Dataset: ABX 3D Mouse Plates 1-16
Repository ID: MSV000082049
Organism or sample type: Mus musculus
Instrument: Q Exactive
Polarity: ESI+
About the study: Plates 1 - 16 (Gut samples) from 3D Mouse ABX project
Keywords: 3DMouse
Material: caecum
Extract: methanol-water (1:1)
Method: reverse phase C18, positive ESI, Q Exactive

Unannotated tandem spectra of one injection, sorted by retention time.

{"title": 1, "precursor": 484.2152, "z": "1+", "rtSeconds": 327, "data": [[443.1876,199],[461.1992,1000],[462.2020,70]]}

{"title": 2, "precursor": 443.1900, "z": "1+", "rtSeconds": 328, "data": [[79.9316,161],[85.0285,362],[107.0858,182],[121.1019,185],[137.0630,188],[204.1469,185],[430.8417,202],[443.1893,1000]]}

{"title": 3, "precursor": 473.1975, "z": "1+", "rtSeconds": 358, "data": [[80.9482,40],[92.1127,32],[154.9420,149],[172.9527,281],[190.9630,145],[210.9690,130],[228.9786,283],[319.1943,221],[337.2036,279],[449.2600,76],[455.1886,236],[473.1990,1000]]}

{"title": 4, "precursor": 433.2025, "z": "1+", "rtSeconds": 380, "data": [[136.9313,95],[154.9418,323],[172.9526,918],[190.9629,314],[192.9572,79],[210.9682,138],[228.9783,77],[415.1927,123],[433.2037,1000]]}

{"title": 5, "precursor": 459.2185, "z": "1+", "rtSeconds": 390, "data": [[136.9313,100],[154.9420,341],[172.9526,860],[190.9631,281],[192.9568,54],[198.9673,36],[210.9682,112],[212.9830,48],[228.9791,95],[403.1908,40],[441.2086,356],[459.2177,1000]]}

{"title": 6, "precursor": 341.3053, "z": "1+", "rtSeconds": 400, "data": [[55.0547,67],[57.0340,250],[57.0704,722],[67.0546,115],[69.0703,161],[71.0859,596],[81.0701,250],[83.0858,202],[85.1014,400],[89.0600,33],[95.0856,405],[97.1013,195],[109.1013,195],[111.1168,60],[123.1171,124],[285.2772,98],[323.2739,199],[341.3084,1000]]}

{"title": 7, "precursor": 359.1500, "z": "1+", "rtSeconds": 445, "data": [[117.9595,204],[131.0003,228],[140.9844,219],[155.0005,167],[157.0161,106],[169.0160,171],[174.9907,432],[185.0110,392],[189.0060,419],[191.0373,97],[199.0268,193],[203.0215,372],[211.0264,108],[215.0205,95],[317.1789,1000],[318.1828,319],[335.1907,178],[359.1522,664]]}

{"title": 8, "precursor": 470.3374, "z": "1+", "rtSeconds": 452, "data": [[56.9100,62],[58.9844,58],[109.9643,73],[111.9667,69],[134.9818,162],[237.2364,70],[321.2770,406],[322.2795,1000],[323.2856,119],[339.2899,101]]}

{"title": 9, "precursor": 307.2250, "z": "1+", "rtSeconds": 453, "data": [[58.0540,45],[110.8515,49],[220.9065,860],[238.9163,88],[243.9228,138],[258.0216,65],[261.8865,127],[307.2244,1000]]}

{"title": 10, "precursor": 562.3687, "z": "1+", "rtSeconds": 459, "data": [[55.9350,312],[72.9376,242],[90.9478,379],[113.9764,159],[129.9714,140],[131.9871,140],[133.9664,82],[151.9770,375],[155.9871,132],[238.0652,382],[251.0721,315],[252.0808,282],[256.0756,403],[269.0825,298],[270.0910,251],[304.1117,138],[306.1282,305],[308.1438,1000]]}

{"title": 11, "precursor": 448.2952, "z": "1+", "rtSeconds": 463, "data": [[108.0547,34],[151.0760,28],[172.0497,72],[175.1102,26],[183.0412,28],[195.0655,75],[209.0812,26],[223.0971,25],[237.1121,33],[251.1278,28],[299.2349,603],[299.2680,31],[300.2391,33],[448.2960,1000]]}

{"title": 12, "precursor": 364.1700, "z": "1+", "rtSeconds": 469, "data": [[132.9956,493],[142.9800,567],[144.9957,377],[156.9960,406],[159.0116,443],[168.9958,396],[171.0109,637],[172.9906,358],[176.9852,660],[183.0112,376],[187.0057,396],[191.0012,1000],[205.0161,496],[213.0218,557],[225.0225,557],[227.0384,496],[231.0329,813],[364.1665,340]]}

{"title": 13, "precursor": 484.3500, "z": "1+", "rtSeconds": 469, "data": [[321.2767,585],[322.2809,40],[484.3523,1000]]}

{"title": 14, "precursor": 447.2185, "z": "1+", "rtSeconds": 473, "data": [[98.9843,359],[134.9815,42],[151.0766,50],[155.0106,814],[168.9577,158],[172.9522,54],[183.0421,1000],[186.9682,951],[204.9786,386],[313.2750,55],[433.2033,175]]}

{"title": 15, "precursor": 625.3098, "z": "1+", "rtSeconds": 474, "data": [[124.9378,46],[269.0161,1000],[331.1753,48],[347.1685,64],[463.2192,552],[625.3090,119]]}

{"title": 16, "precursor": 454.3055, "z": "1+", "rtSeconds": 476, "data": [[62.9822,252],[124.9376,100],[156.9640,164],[158.0342,95],[158.8980,12],[181.9731,12],[196.9954,20],[307.9596,13],[319.2609,153],[320.2648,13],[421.2095,267],[422.2125,151],[423.2235,83],[454.3062,1000]]}

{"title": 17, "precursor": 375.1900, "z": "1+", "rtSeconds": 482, "data": [[241.0521,75],[277.0891,88],[278.0954,91],[332.1418,93],[333.1502,99],[334.1596,1000],[335.1666,758]]}

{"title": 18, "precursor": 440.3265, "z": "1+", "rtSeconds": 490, "data": [[113.0002,13],[158.0340,152],[160.0494,16],[199.0735,8],[305.2813,94],[440.3265,1000]]}

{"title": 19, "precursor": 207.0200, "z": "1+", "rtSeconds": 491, "data": [[115.9642,1000],[116.9722,60],[133.9748,408],[156.9909,61],[165.9912,67],[184.0018,115]]}

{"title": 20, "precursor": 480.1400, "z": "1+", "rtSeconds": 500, "data": [[57.9354,63],[62.9822,717],[124.9377,396],[126.0223,56],[153.9925,165],[156.9640,634],[196.9951,126],[280.9412,108],[284.9358,60],[324.9675,58],[353.0011,56],[417.0695,118],[431.0481,53],[435.0787,103],[438.1119,97],[447.2258,1000],[448.2280,290],[449.0578,100]]}

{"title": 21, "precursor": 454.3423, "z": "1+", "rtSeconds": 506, "data": [[172.0497,116],[173.0213,19],[174.0658,6],[213.0888,22],[305.2822,98],[306.2851,5],[454.3424,1000]]}

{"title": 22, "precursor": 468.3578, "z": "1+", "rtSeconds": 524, "data": [[114.0771,18],[186.0657,144],[187.0366,21],[278.0298,18],[305.2813,113],[468.3583,1000]]}

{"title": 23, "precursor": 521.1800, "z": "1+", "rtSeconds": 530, "data": [[72.9378,94],[83.0859,60],[86.0156,69],[184.0735,91],[208.8832,120],[264.2691,77],[435.0902,68],[439.1253,1000],[457.1341,243],[467.7064,81]]}

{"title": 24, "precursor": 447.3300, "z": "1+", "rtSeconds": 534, "data": [[86.0965,110],[184.0735,1000],[184.8893,57],[187.0372,114]]}

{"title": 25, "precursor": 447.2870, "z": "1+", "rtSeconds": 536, "data": [[86.0968,141],[183.0426,47],[184.0737,1000],[187.0369,685],[447.2899,111]]}

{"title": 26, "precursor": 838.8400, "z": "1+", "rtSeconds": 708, "data": [[90.9768,335],[158.9644,546],[226.9519,1000],[362.9269,158],[430.9143,126]]}

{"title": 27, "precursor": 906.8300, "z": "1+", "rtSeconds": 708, "data": [[90.9768,375],[158.9645,540],[226.9309,46],[226.9520,1000],[294.9382,43],[362.9271,192],[430.9154,155]]}

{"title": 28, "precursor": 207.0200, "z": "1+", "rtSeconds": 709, "data": [[115.9642,1000],[116.9721,66],[133.9747,380],[156.9908,56],[165.9911,57],[184.0017,100]]}

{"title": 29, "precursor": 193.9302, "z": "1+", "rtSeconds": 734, "data": [[58.0657,336],[70.9422,46],[82.9335,107],[111.9685,334],[113.9639,92],[129.9790,128],[135.0441,1000],[141.9704,229],[142.9783,252],[148.9772,114],[170.9142,277],[170.9733,416],[188.9248,766],[193.9302,551]]}
